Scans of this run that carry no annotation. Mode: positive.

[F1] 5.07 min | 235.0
peak_mz:95.5; h:27 / peak_mz:165.9; h:25 / peak_mz:173.0; h:28
peak_mz:175.0; h:26 / peak_mz:182.9; h:25 / peak_mz:184.6; h:30
peak_mz:198.9; h:49 / peak_mz:203.9; h:25 / peak_mz:211.4; h:25
peak_mz:216.9; h:100 / peak_mz:220.0; h:26 / peak_mz:223.9; h:25
peak_mz:230.9; h:25 / peak_mz:235.0; h:89

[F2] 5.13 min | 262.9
peak_mz:57.6; h:35 / peak_mz:126.0; h:35 / peak_mz:149.0; h:34
peak_mz:184.0; h:34 / peak_mz:184.9; h:35 / peak_mz:198.9; h:60
peak_mz:210.9; h:41 / peak_mz:212.7; h:45 / peak_mz:216.9; h:58
peak_mz:221.2; h:37 / peak_mz:226.9; h:69 / peak_mz:235.0; h:75
peak_mz:244.9; h:100 / peak_mz:262.9; h:58

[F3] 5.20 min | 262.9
peak_mz:157.0; h:26 / peak_mz:164.8; h:21 / peak_mz:167.7; h:28
peak_mz:174.0; h:23 / peak_mz:199.0; h:22 / peak_mz:203.9; h:20
peak_mz:216.9; h:45 / peak_mz:217.0; h:24 / peak_mz:219.0; h:25
peak_mz:233.9; h:23 / peak_mz:234.9; h:27 / peak_mz:243.9; h:24
peak_mz:244.9; h:100 / peak_mz:263.0; h:31

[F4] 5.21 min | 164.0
peak_mz:98.0; h:51 / peak_mz:107.0; h:63 / peak_mz:116.0; h:89
peak_mz:116.5; h:33 / peak_mz:125.0; h:55 / peak_mz:134.0; h:100
peak_mz:134.5; h:27 / peak_mz:134.9; h:26 / peak_mz:135.0; h:27
peak_mz:143.0; h:60 / peak_mz:145.9; h:21 / peak_mz:155.0; h:46
peak_mz:156.0; h:20 / peak_mz:164.0; h:69

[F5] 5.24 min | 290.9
peak_mz:143.0; h:56 / peak_mz:182.9; h:68 / peak_mz:193.9; h:54
peak_mz:202.9; h:54 / peak_mz:239.9; h:49 / peak_mz:247.9; h:51
peak_mz:253.9; h:69 / peak_mz:256.9; h:52 / peak_mz:257.7; h:60
peak_mz:267.9; h:52 / peak_mz:272.9; h:92 / peak_mz:275.4; h:67
peak_mz:279.4; h:51 / peak_mz:290.9; h:100

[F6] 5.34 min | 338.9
peak_mz:260.0; h:34 / peak_mz:281.9; h:39 / peak_mz:288.9; h:33
peak_mz:289.0; h:34 / peak_mz:290.9; h:100 / peak_mz:299.9; h:36
peak_mz:300.0; h:43 / peak_mz:300.9; h:33 / peak_mz:305.9; h:39
peak_mz:323.9; h:36 / peak_mz:329.9; h:52 / peak_mz:330.9; h:34
peak_mz:331.9; h:41 / peak_mz:336.9; h:45

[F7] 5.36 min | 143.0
peak_mz:75.3; h:11 / peak_mz:97.0; h:11 / peak_mz:107.0; h:13
peak_mz:107.0; h:17 / peak_mz:116.0; h:34 / peak_mz:116.5; h:17
peak_mz:125.0; h:68 / peak_mz:131.9; h:13 / peak_mz:133.7; h:12
peak_mz:134.0; h:100 / peak_mz:134.5; h:16 / peak_mz:135.0; h:14
peak_mz:135.6; h:12 / peak_mz:143.0; h:64

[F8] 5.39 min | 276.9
peak_mz:154.1; h:28 / peak_mz:162.9; h:36 / peak_mz:180.9; h:100
peak_mz:185.9; h:25 / peak_mz:199.0; h:80 / peak_mz:200.9; h:26
peak_mz:211.9; h:24 / peak_mz:212.9; h:30 / peak_mz:217.0; h:24
peak_mz:220.6; h:27 / peak_mz:248.9; h:36 / peak_mz:249.9; h:27
peak_mz:250.9; h:29 / peak_mz:263.9; h:30

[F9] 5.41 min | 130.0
peak_mz:59.5; h:51 / peak_mz:64.9; h:52 / peak_mz:69.6; h:77
peak_mz:104.6; h:74 / peak_mz:105.9; h:74 / peak_mz:106.5; h:55
peak_mz:109.0; h:78 / peak_mz:116.9; h:100 / peak_mz:118.0; h:86
peak_mz:120.9; h:75 / peak_mz:121.0; h:95 / peak_mz:122.6; h:45
peak_mz:126.0; h:60 / peak_mz:130.2; h:51

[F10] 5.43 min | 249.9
peak_mz:53.2; h:16 / peak_mz:83.6; h:16 / peak_mz:93.9; h:17
peak_mz:104.2; h:20 / peak_mz:144.9; h:16 / peak_mz:164.0; h:17
peak_mz:173.0; h:30 / peak_mz:194.9; h:25 / peak_mz:198.9; h:89
peak_mz:204.0; h:22 / peak_mz:206.9; h:16 / peak_mz:216.9; h:67
peak_mz:235.0; h:100 / peak_mz:236.9; h:18

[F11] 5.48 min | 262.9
peak_mz:121.1; h:35 / peak_mz:148.6; h:33 / peak_mz:173.5; h:31
peak_mz:212.1; h:34 / peak_mz:217.0; h:36 / peak_mz:232.4; h:30
peak_mz:233.9; h:30 / peak_mz:234.9; h:64 / peak_mz:241.9; h:29
peak_mz:244.9; h:100 / peak_mz:245.0; h:30 / peak_mz:246.9; h:28
peak_mz:262.9; h:64 / peak_mz:263.2; h:30

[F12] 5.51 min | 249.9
peak_mz:58.9; h:20 / peak_mz:77.9; h:18 / peak_mz:134.9; h:19
peak_mz:139.0; h:21 / peak_mz:164.0; h:42 / peak_mz:171.3; h:20
peak_mz:173.0; h:37 / peak_mz:176.9; h:22 / peak_mz:198.9; h:21
peak_mz:198.9; h:59 / peak_mz:214.9; h:39 / peak_mz:216.9; h:71
peak_mz:217.4; h:24 / peak_mz:235.0; h:100

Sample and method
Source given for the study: mouse
MS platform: maXis
Dataset: Autism MIA mouse model 20140808
Keywords: proteomics
Accession: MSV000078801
